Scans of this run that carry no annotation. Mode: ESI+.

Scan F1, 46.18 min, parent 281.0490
1. 123.1025 (28)
2. 128.1056 (26)
3. 142.0870 (22)
4. 149.1855 (33)
5. 163.1044 (27)
6. 165.1673 (34)
7. 166.1315 (22)
8. 170.2004 (29)
9. 175.1151 (25)
10. 179.2280 (23)
11. 184.2186 (25)
12. 189.2188 (21)
13. 221.2407 (37)
14. 235.2386 (22)
15. 245.2272 (393)
16. 246.2333 (185)
17. 262.3024 (29)
18. 263.2328 (999)
19. 264.2365 (408)
20. 281.0481 (62)

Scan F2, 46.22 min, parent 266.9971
1. 123.0800 (26)
2. 169.0860 (30)
3. 223.9776 (303)
4. 224.9783 (999)
5. 248.2435 (32)
6. 249.9869 (31)
7. 250.9674 (52)

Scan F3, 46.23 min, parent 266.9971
1. 95.1079 (48)
2. 110.0442 (47)
3. 111.1526 (56)
4. 121.0925 (75)
5. 122.9851 (100)
6. 125.0211 (43)
7. 135.0546 (50)
8. 137.0723 (54)
9. 141.0961 (40)
10. 151.1328 (68)
11. 152.1942 (61)
12. 161.1506 (59)
13. 165.1755 (41)
14. 169.0215 (298)
15. 177.0671 (55)
16. 185.1466 (61)
17. 193.1561 (66)
18. 203.1459 (80)
19. 207.2126 (227)
20. 209.0687 (89)
21. 210.1310 (55)
22. 211.1367 (98)
23. 225.0852 (48)
24. 231.1306 (183)
25. 239.2400 (75)
26. 248.1411 (666)
27. 249.1489 (999)
28. 250.0332 (61)

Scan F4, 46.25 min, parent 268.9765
1. 83.1091 (28)
2. 97.1085 (34)
3. 109.0881 (52)
4. 123.0337 (89)
5. 129.0191 (28)
6. 137.0672 (58)
7. 149.0680 (51)
8. 153.0636 (26)
9. 163.1423 (47)
10. 171.1600 (32)
11. 175.1564 (35)
12. 185.1586 (26)
13. 187.0276 (141)
14. 191.1729 (36)
15. 198.1687 (26)
16. 209.1833 (56)
17. 210.1559 (27)
18. 211.1177 (53)
19. 213.1369 (31)
20. 215.2729 (52)
21. 223.1877 (44)
22. 227.1695 (66)
23. 233.2100 (422)
24. 234.2814 (183)
25. 237.1744 (32)
26. 250.2716 (43)
27. 251.1513 (999)
28. 252.1897 (330)

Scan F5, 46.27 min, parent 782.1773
1. 184.0341 (160)
2. 227.2467 (100)
3. 255.1874 (87)
4. 599.6568 (117)
5. 709.7107 (202)
6. 723.6249 (999)
7. 724.7665 (162)
8. 746.7061 (108)
9. 747.3713 (229)

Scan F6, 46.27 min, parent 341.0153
1. 324.9854 (260)
2. 326.9648 (9)
3. 341.0163 (999)

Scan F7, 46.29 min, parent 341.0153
1. 73.0837 (27)
2. 183.2113 (21)
3. 209.1354 (27)
4. 222.1602 (20)
5. 266.2452 (22)
6. 267.2082 (36)
7. 281.2065 (73)
8. 285.0871 (22)
9. 305.2527 (20)
10. 323.2107 (192)
11. 324.1114 (59)
12. 324.9793 (999)
13. 325.9646 (264)
14. 327.1136 (36)

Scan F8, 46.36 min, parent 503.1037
1. 147.0652 (460)
2. 149.0444 (748)
3. 167.0546 (53)
4. 221.0836 (260)
5. 239.0935 (54)
6. 264.2678 (23)
7. 281.0500 (999)
8. 299.0604 (427)
9. 326.9644 (370)
10. 341.0167 (231)
11. 344.9749 (268)
12. 359.0273 (99)
13. 399.0017 (21)
14. 415.0350 (487)

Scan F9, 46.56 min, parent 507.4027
1. 223.1242 (27)
2. 225.0146 (53)
3. 281.0957 (32)
4. 283.0520 (157)
5. 284.0040 (66)
6. 285.0641 (63)
7. 309.1757 (22)
8. 343.0713 (25)
9. 345.0742 (25)
10. 409.2346 (76)
11. 410.4099 (23)
12. 417.2595 (31)
13. 418.2759 (42)
14. 419.1398 (65)
15. 425.3136 (23)
16. 432.5200 (22)
17. 433.4463 (54)
18. 434.3426 (23)
19. 435.4146 (23)
20. 447.3941 (151)
21. 448.4340 (76)
22. 451.4436 (26)
23. 463.0216 (27)
24. 471.5014 (120)
25. 472.3975 (32)
26. 479.4181 (24)
27. 489.4299 (999)
28. 490.4306 (286)

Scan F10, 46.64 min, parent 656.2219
1. 116.1020 (63)
2. 118.0269 (60)
3. 127.1556 (77)
4. 206.9689 (61)
5. 221.0859 (76)
6. 244.0623 (72)
7. 266.9990 (147)
8. 269.2273 (61)
9. 281.0502 (228)
10. 285.0099 (108)
11. 299.0584 (89)
12. 312.3778 (67)
13. 341.0161 (133)
14. 355.0685 (999)
15. 359.0212 (81)
16. 408.7191 (73)
17. 412.9399 (68)
18. 464.1756 (67)

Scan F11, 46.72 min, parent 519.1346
1. 221.0952 (25)
2. 281.0555 (652)
3. 299.0357 (86)
4. 415.1522 (59)
5. 459.5222 (30)
6. 500.5873 (41)
7. 503.1588 (999)

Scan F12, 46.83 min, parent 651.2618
1. 145.1309 (67)
2. 173.0863 (97)
3. 183.9812 (999)
4. 184.9677 (291)
5. 211.1589 (100)
6. 247.1376 (76)
7. 265.1976 (96)
8. 311.2782 (48)
9. 339.3917 (89)
10. 367.3526 (56)
11. 368.2891 (47)
12. 369.3296 (191)
13. 423.3034 (74)
14. 469.4833 (111)
15. 485.4857 (45)
16. 511.5422 (52)
17. 563.3389 (60)
18. 566.1840 (64)
19. 575.5051 (55)
20. 579.5421 (54)
21. 591.4017 (132)
22. 593.7374 (117)
23. 595.3828 (87)
24. 613.3441 (52)
25. 615.6276 (105)
26. 632.6997 (292)
27. 633.6077 (899)
28. 634.7121 (184)

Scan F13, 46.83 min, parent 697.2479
1. 120.9659 (21)
2. 146.9813 (23)
3. 184.0715 (21)
4. 250.2522 (204)
5. 251.2539 (41)
6. 262.2520 (999)
7. 263.2552 (237)
8. 272.2572 (34)
9. 280.2620 (71)
10. 311.2939 (29)
11. 504.4827 (25)
12. 514.4575 (55)
13. 516.4771 (103)
14. 517.4773 (53)
15. 518.4904 (49)
16. 519.4956 (25)
17. 534.4857 (21)
18. 577.5144 (65)
19. 599.4970 (25)

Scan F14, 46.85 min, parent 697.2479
1. 245.2382 (22)
2. 262.2297 (81)
3. 263.2658 (43)
4. 272.3410 (21)
5. 312.3460 (28)
6. 323.3716 (49)
7. 504.7150 (54)
8. 505.5335 (27)
9. 516.5195 (999)
10. 517.5957 (698)
11. 518.5920 (78)
12. 519.5058 (77)
13. 534.5304 (478)
14. 535.5960 (219)
15. 551.4327 (21)
16. 585.4651 (26)
17. 599.5421 (219)
18. 624.8485 (23)
19. 637.4828 (35)
20. 638.6240 (178)
21. 639.4897 (37)
22. 641.4929 (163)
23. 678.6211 (59)
24. 679.5752 (140)
25. 680.4073 (45)

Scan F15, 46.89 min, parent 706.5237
1. 184.0142 (999)
2. 185.0108 (255)
3. 186.0342 (134)
4. 259.0474 (46)
5. 437.8265 (24)
6. 469.4955 (30)
7. 470.3947 (47)
8. 633.5706 (34)
9. 688.7008 (30)

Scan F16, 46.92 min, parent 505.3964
1. 221.0438 (72)
2. 222.1098 (136)
3. 222.9896 (95)
4. 249.2939 (64)
5. 252.7770 (54)
6. 263.1462 (56)
7. 280.3123 (69)
8. 281.1819 (402)
9. 282.1175 (159)
10. 283.0565 (340)
11. 294.0977 (72)
12. 301.2126 (169)
13. 326.1593 (62)
14. 342.9738 (101)
15. 351.1999 (54)
16. 355.4073 (78)
17. 361.2952 (92)
18. 363.3698 (61)
19. 364.3468 (57)
20. 415.1820 (95)
21. 417.1385 (268)
22. 433.4193 (133)
23. 448.2938 (67)
24. 463.2719 (56)
25. 473.6956 (58)
26. 487.4883 (999)
27. 488.3132 (142)
28. 497.1441 (364)

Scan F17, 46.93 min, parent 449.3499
1. 83.0937 (27)
2. 85.0266 (289)
3. 86.0248 (147)
4. 99.0240 (255)
5. 100.0388 (138)
6. 101.1093 (26)
7. 141.0084 (878)
8. 142.0070 (665)
9. 143.0032 (158)
10. 148.9039 (66)
11. 150.0166 (46)
12. 151.0068 (37)
13. 289.1148 (432)
14. 290.1000 (963)
15. 291.0966 (999)
16. 307.1262 (63)
17. 308.1367 (141)
18. 309.2211 (203)
19. 383.4450 (22)
20. 389.2643 (24)
21. 391.3412 (29)
22. 430.4357 (32)
23. 431.3678 (183)
24. 432.4864 (25)
25. 433.1873 (23)

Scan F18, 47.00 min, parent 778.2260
1. 183.9587 (999)
2. 280.9681 (105)
3. 282.0900 (34)
4. 282.9932 (47)
5. 297.0231 (48)
6. 299.0323 (53)
7. 355.0072 (72)
8. 356.0552 (48)
9. 357.0434 (79)
10. 371.1512 (111)
11. 372.1228 (83)
12. 373.1143 (140)
13. 429.0309 (91)
14. 430.0947 (57)
15. 431.0521 (150)
16. 445.1876 (95)
17. 446.1783 (62)
18. 447.0963 (119)
19. 503.1442 (117)
20. 504.1376 (118)
21. 505.0822 (314)
22. 520.2032 (38)
23. 521.2214 (62)
24. 741.6370 (50)
25. 742.4991 (138)
26. 743.1669 (692)
27. 759.7766 (56)
28. 760.6203 (63)

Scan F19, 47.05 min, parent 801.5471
1. 92.0317 (22)
2. 146.9813 (99)
3. 184.0726 (341)
4. 206.9757 (99)
5. 219.1736 (999)
6. 433.0052 (23)
7. 596.4788 (58)
8. 617.4472 (33)
9. 618.4556 (223)
10. 659.4458 (22)
11. 781.7776 (24)

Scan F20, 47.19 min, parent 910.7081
1. 283.0124 (213)
2. 289.1599 (158)
3. 368.2457 (184)
4. 452.4717 (155)
5. 463.3534 (276)
6. 493.5003 (164)
7. 553.2744 (219)
8. 576.3113 (171)
9. 580.9916 (319)
10. 606.4756 (164)
11. 627.8860 (188)
12. 650.4983 (999)
13. 651.6661 (323)
14. 711.8442 (379)
15. 726.2762 (535)
16. 793.6105 (220)
17. 794.7097 (176)
18. 823.5573 (658)
19. 825.9557 (196)
20. 848.7919 (205)
21. 850.5398 (709)
22. 851.5156 (430)
23. 852.5482 (260)
24. 867.8539 (158)
25. 890.9887 (307)
26. 892.1508 (287)
27. 892.8778 (911)
28. 893.7242 (474)

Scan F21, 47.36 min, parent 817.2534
1. 163.1114 (42)
2. 184.0726 (387)
3. 190.1499 (25)
4. 198.9734 (130)
5. 219.1736 (999)
6. 281.8021 (21)
7. 283.0211 (27)
8. 375.8642 (28)
9. 380.0898 (21)
10. 412.0698 (32)
11. 465.0224 (21)
12. 625.2847 (21)
13. 757.6677 (21)

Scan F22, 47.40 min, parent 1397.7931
1. 696.4318 (307)
2. 697.3561 (254)
3. 885.6481 (385)
4. 1250.8368 (921)
5. 1251.9100 (999)
6. 1252.8296 (460)

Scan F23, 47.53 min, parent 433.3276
1. 83.0479 (43)
2. 85.0196 (399)
3. 99.0222 (183)
4. 120.9557 (45)
5. 127.0161 (652)
6. 141.0198 (770)
7. 148.9600 (320)
8. 163.1603 (45)
9. 166.9612 (43)
10. 239.1358 (66)
11. 275.0382 (999)
12. 289.1443 (906)
13. 293.1639 (387)
14. 305.3137 (42)
15. 307.1812 (306)
16. 313.2846 (156)
17. 319.0133 (36)
18. 320.9512 (236)
19. 322.9174 (142)
20. 335.3210 (89)
21. 343.3363 (36)
22. 373.3451 (45)
23. 375.2498 (56)
24. 389.2716 (38)
25. 391.3150 (48)
26. 397.3505 (64)
27. 415.2990 (568)
28. 416.3011 (229)

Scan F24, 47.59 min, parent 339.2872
1. 81.0770 (186)
2. 83.1140 (101)
3. 93.0993 (72)
4. 95.0141 (238)
5. 97.0297 (142)
6. 107.0720 (52)
7. 109.0209 (199)
8. 111.0942 (119)
9. 121.0098 (278)
10. 123.0510 (106)
11. 124.9755 (58)
12. 135.0377 (346)
13. 137.0920 (95)
14. 149.0309 (197)
15. 151.1583 (112)
16. 153.1201 (52)
17. 163.1098 (165)
18. 165.1656 (97)
19. 167.1342 (59)
20. 177.1453 (90)
21. 191.1848 (73)
22. 247.2769 (730)
23. 265.1796 (999)
24. 303.2676 (103)
25. 304.2917 (83)
26. 321.2621 (461)
27. 322.4002 (179)
28. 339.2909 (557)

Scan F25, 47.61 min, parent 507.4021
1. 125.0838 (49)
2. 207.1800 (62)
3. 223.0705 (40)
4. 225.0311 (43)
5. 235.1539 (30)
6. 253.0833 (32)
7. 271.1317 (53)
8. 284.2231 (35)
9. 300.3723 (35)
10. 349.1081 (26)
11. 353.3882 (34)
12. 363.4207 (29)
13. 381.3712 (41)
14. 419.3621 (26)
15. 425.1034 (69)
16. 445.4037 (47)
17. 447.4130 (153)
18. 448.4998 (26)
19. 449.7487 (103)
20. 451.7931 (38)
21. 453.3505 (26)
22. 461.4272 (63)
23. 462.5239 (187)
24. 471.4750 (63)
25. 477.5680 (45)
26. 489.4634 (999)
27. 490.5137 (219)
28. 498.7732 (31)

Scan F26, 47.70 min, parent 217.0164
1. 111.1256 (51)
2. 114.1444 (49)
3. 115.1222 (30)
4. 146.9435 (43)
5. 155.0209 (390)
6. 157.0707 (999)
7. 158.0782 (79)
8. 161.2052 (23)
9. 171.1765 (22)
10. 173.0484 (629)
11. 175.1448 (121)
12. 175.9405 (105)
13. 189.1440 (89)
14. 198.1426 (40)
15. 199.0778 (616)

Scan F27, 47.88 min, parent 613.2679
1. 221.2312 (22)
2. 239.1734 (510)
3. 269.3110 (22)
4. 327.2964 (308)
5. 340.0112 (247)
6. 593.8547 (22)
7. 594.7067 (45)
8. 596.1486 (999)

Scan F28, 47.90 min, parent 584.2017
1. 237.0788 (999)
2. 238.0792 (340)
3. 239.0754 (583)
4. 311.0974 (49)
5. 312.0984 (23)
6. 313.0946 (61)

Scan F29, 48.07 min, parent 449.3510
1. 85.0373 (280)
2. 86.0947 (101)
3. 99.0392 (209)
4. 100.0313 (120)
5. 101.1365 (21)
6. 141.0495 (754)
7. 142.0827 (620)
8. 143.0788 (129)
9. 148.9578 (294)
10. 149.9522 (203)
11. 150.9273 (94)
12. 166.9845 (56)
13. 167.9670 (51)
14. 169.0170 (28)
15. 287.7274 (25)
16. 289.0685 (363)
17. 290.1273 (912)
18. 291.1681 (999)
19. 307.2071 (106)
20. 308.1991 (322)
21. 309.1826 (436)
22. 337.3030 (48)
23. 389.3972 (24)
24. 407.4315 (30)
25. 431.4411 (288)
26. 432.3807 (38)

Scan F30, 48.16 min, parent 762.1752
1. 183.9631 (523)
2. 184.9645 (98)
3. 577.6093 (82)
4. 621.5570 (56)
5. 623.0984 (37)
6. 655.0687 (190)
7. 702.5120 (26)
8. 711.1676 (51)
9. 726.1094 (46)
10. 727.1763 (186)
11. 743.5855 (109)
12. 745.0159 (999)
13. 745.7050 (50)

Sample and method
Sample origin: Homo sapiens
Mass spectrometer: LTQ Orbitrap Velos
Study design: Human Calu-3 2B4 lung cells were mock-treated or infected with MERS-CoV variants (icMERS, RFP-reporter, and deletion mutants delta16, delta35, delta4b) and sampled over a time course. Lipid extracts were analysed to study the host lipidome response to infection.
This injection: time: 7 hours; material: Calu-3 2B4 cells; method: lipidomics, positive mode; treatment: MERS-CoV delta4b mutant infection
Study: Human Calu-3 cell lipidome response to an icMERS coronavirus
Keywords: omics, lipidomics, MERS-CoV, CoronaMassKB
